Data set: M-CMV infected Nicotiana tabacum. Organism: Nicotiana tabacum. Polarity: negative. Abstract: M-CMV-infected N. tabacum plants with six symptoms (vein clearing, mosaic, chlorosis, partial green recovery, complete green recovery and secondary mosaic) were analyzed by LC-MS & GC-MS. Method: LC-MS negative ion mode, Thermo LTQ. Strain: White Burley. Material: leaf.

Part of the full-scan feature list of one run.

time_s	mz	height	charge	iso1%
85	111.2	2.5e3	-	-
85	727.4	1.1e3	-	-
85	325.1	8.9e2	-	-
85	174.1	7.2e2	-	-
85	273.1	7.0e2	-	-
86	437.2	2.3e3	1	28
86	355.1	1.6e3	-	-
86	317.6	8.9e2	-	-
86	258.9	7.2e2	-	-
86	315.1	3.4e3	-	-
86	336.9	1.2e3	-	-
86	300.1	1.0e3	-	-
87	280.0	4.7e3	-	-
87	421.2	1.8e3	1	29
87	139.9	1.6e3	-	-
87	210.0	1.5e3	-	-
87	271.1	2.2e3	1	22
87	405.1	1.3e3	-	-
88	178.3	2.7e3	-	-
88	326.8	1.5e3	-	-
88	216.0	3.5e3	-	-
88	207.0	3.3e3	-	-
88	279.0	1.7e3	-	-
88	277.1	1.2e3	-	-
88	282.3	1.0e3	-	-
89	267.1	2.3e3	-	-
89	433.1	1.3e3	1	22
89	352.4	1.7e3	-	-
89	250.0	1.7e3	-	-
90	515.3	3.1e3	1	25
90	154.1	2.9e3	-	-
90	305.1	1.8e3	-	-
90	576.4	7.0e2	-	-
90	192.9	3.6e3	-	-
90	500.3	1.6e3	-	-
90	372.8	8.1e2	-	-
91	293.2	2.1e3	-	-
91	245.1	1.8e3	-	-
91	279.3	9.0e2	-	-
92	239.1	3.4e3	1	23
92	309.0	1.3e3	-	-
92	444.3	9.0e2	1	40
92	228.2	8.8e2	-	-
92	257.1	3.5e3	-	-
92	267.1	2.4e3	1	26
93	118.3	2.5e3	-	-
93	367.3	1.3e3	1	25
93	236.0	9.2e2	-	-
93	343.0	5.0e3	1	17
93	501.2	2.6e3	-	-
93	251.2	2.4e3	1	26
93	172.1	2.0e3	-	-
94	359.2	2.7e3	-	-
94	382.2	1.5e3	1	41
94	261.0	1.1e3	-	-
94	727.3	4.1e3	1	39
94	419.2	3.9e3	1	27
94	377.2	1.3e3	-	-
94	369.2	1.0e3	-	-
94	418.1	8.5e2	-	-
95	371.1	1.2e3	-	-
95	469.0	1.1e3	-	-
95	485.3	8.4e2	-	-
95	302.2	8.4e2	-	-
95	544.3	7.0e2	-	-
95	295.1	1.4e3	-	-
95	375.1	1.3e3	-	-
95	381.4	9.9e2	-	-
96	453.9	1.7e3	1	47
96	416.9	1.6e3	-	-
96	340.0	9.4e2	-	-
96	564.7	9.0e2	-	-
96	433.4	8.5e2	-	-
96	176.0	5.1e3	-	-
96	207.0	4.3e3	1	25
96	170.1	2.1e3	-	-
96	268.2	1.4e3	-	-
96	434.1	1.0e3	1	42
96	827.2	8.0e2	-	-
96	174.0	6.9e2	-	-
97	269.2	2.7e3	-	-
97	222.1	2.3e3	-	-
97	111.1	1.9e3	-	-
97	233.1	1.8e3	-	-
97	363.0	1.3e3	-	-
97	167.1	5.0e3	-	-
97	414.2	3.3e3	-	-
97	437.2	8.6e2	-	-
98	232.2	2.4e3	-	-
98	421.1	2.1e3	1	45
98	175.0	1.9e3	-	-
98	290.2	1.9e3	-	-
98	335.2	1.4e3	1	29
98	329.0	8.7e2	-	-
98	373.1	3.3e3	1	28
98	279.1	1.7e3	-	-
98	380.2	1.3e3	-	-
98	331.1	2.8e3	1	19
99	98.2	3.2e3	-	-
99	229.1	1.5e3	-	-
